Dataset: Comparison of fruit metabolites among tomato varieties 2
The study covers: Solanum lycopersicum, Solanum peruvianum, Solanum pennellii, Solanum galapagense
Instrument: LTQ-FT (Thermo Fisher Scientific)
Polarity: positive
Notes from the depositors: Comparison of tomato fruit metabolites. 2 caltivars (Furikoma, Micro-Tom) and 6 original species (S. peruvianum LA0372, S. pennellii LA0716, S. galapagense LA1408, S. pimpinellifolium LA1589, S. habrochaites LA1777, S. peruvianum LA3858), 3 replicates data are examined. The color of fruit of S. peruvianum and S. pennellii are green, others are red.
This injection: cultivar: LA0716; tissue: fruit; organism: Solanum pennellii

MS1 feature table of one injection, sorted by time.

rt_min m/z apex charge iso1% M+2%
10.30 407.043 1.4e4 - - -
10.30 692.074 1.3e4 - - -
10.30 437.972 1.0e4 - - -
10.33 235.181 1.2e5 1 16 -
10.33 230.990 7.3e4 - - -
10.33 599.057 1.5e4 - - -
10.36 409.019 4.4e4 - - -
10.36 438.980 2.3e4 - - -
10.36 801.307 1.6e4 1 45 -
10.36 381.035 1.5e4 - - -
10.36 207.159 1.3e4 - - -
10.36 308.021 1.3e4 - - -
10.39 906.426 2.2e4 2 98 -
10.42 324.129 6.2e4 - - -
10.42 378.038 2.0e4 - - -
10.45 235.180 1.7e5 - - -
10.45 341.155 2.8e4 - - -
10.48 210.061 2.2e4 - - -
10.48 294.264 2.2e4 - - -
10.48 266.232 1.5e4 - - -
10.55 249.206 3.4e4 - - -
10.55 382.029 1.2e4 - - -
10.60 162.076 6.8e4 - - -
10.60 332.133 5.2e4 - - -
10.66 332.134 7.3e4 - - -
10.69 377.041 4.5e4 - - -
10.69 249.206 3.8e4 - - -
10.69 206.102 2.3e4 - - -
10.69 609.290 2.1e4 - - -
10.69 195.088 1.7e4 - - -
10.69 162.077 1.3e4 - - -
10.71 380.033 7.6e4 - - -
10.71 323.145 1.3e4 - - -
10.71 340.171 1.2e4 - - -
10.74 162.076 1.3e5 - - -
10.77 206.066 3.5e4 - - -
10.77 206.066 3.3e4 - - -
10.77 206.102 3.2e4 - - -
10.79 818.912 1.2e4 - - -
10.82 294.264 2.4e4 - - -
10.82 230.990 1.1e4 - - -
10.88 380.033 7.4e4 - - -
10.88 236.184 2.7e4 - - -
10.91 195.088 1.5e4 - - -
10.94 193.034 1.2e4 - - -
10.97 376.041 1.6e4 - - -
11.01 235.181 1.6e5 - - -
11.04 266.232 1.9e4 - - -
11.04 176.055 1.8e4 - - -
11.04 391.284 1.1e4 - - -
11.07 195.088 1.4e4 - - -
11.09 235.180 1.7e5 1 17 -
11.12 307.083 9.3e4 2 26 -
11.18 294.264 2.4e4 - - -
11.18 394.607 1.8e4 - - -
11.21 379.038 4.2e4 - - -
11.21 249.206 3.5e4 - - -
11.21 610.273 2.0e4 - - -
11.21 613.158 1.5e4 - - -
11.21 403.096 1.1e4 - - -
11.21 193.082 1.1e4 - - -
11.23 235.181 1.5e5 - - -
11.23 234.061 2.2e4 - - -
11.26 176.055 5.0e4 - - -
11.34 381.035 1.4e4 - - -
11.37 376.042 1.4e4 - - -
11.43 176.123 1.2e5 2 20 -
11.43 251.623 5.8e4 2 25 -
11.43 155.610 2.9e4 - - -
11.43 609.290 2.3e4 - - -
11.43 339.147 2.1e4 - - -
11.43 347.636 1.9e4 - - -
11.43 234.061 1.8e4 - - -
11.45 195.088 1.7e4 - - -
11.48 364.065 3.8e4 - - -
11.48 627.757 1.9e4 - - -
11.48 610.210 1.1e4 - - -
11.50 379.038 3.8e4 1 12 -
11.53 709.238 3.0e4 - - -
11.59 235.180 1.6e5 1 15 -
11.62 284.099 1.2e5 - - -
11.62 376.042 1.6e4 - - -
11.65 286.102 3.9e4 - - -
11.65 207.159 1.2e4 - - -
11.68 245.076 8.4e4 - - -
11.68 176.055 3.3e4 - - -
11.73 420.125 5.9e4 - - -
11.76 235.180 1.7e5 - - -
11.76 266.232 1.8e4 - - -
11.76 193.082 1.3e4 - - -
11.78 176.055 1.2e5 - - -
11.78 380.032 8.7e4 1 15 -
11.81 176.056 1.1e4 - - -
11.81 784.327 1.1e4 - - -
11.84 307.150 2.3e4 - - -
11.87 173.128 5.9e4 - - -
11.87 176.092 2.0e4 - - -
11.87 380.300 1.5e4 - - -
11.90 249.206 3.2e4 - - -
11.95 540.611 2.6e4 3 75 -
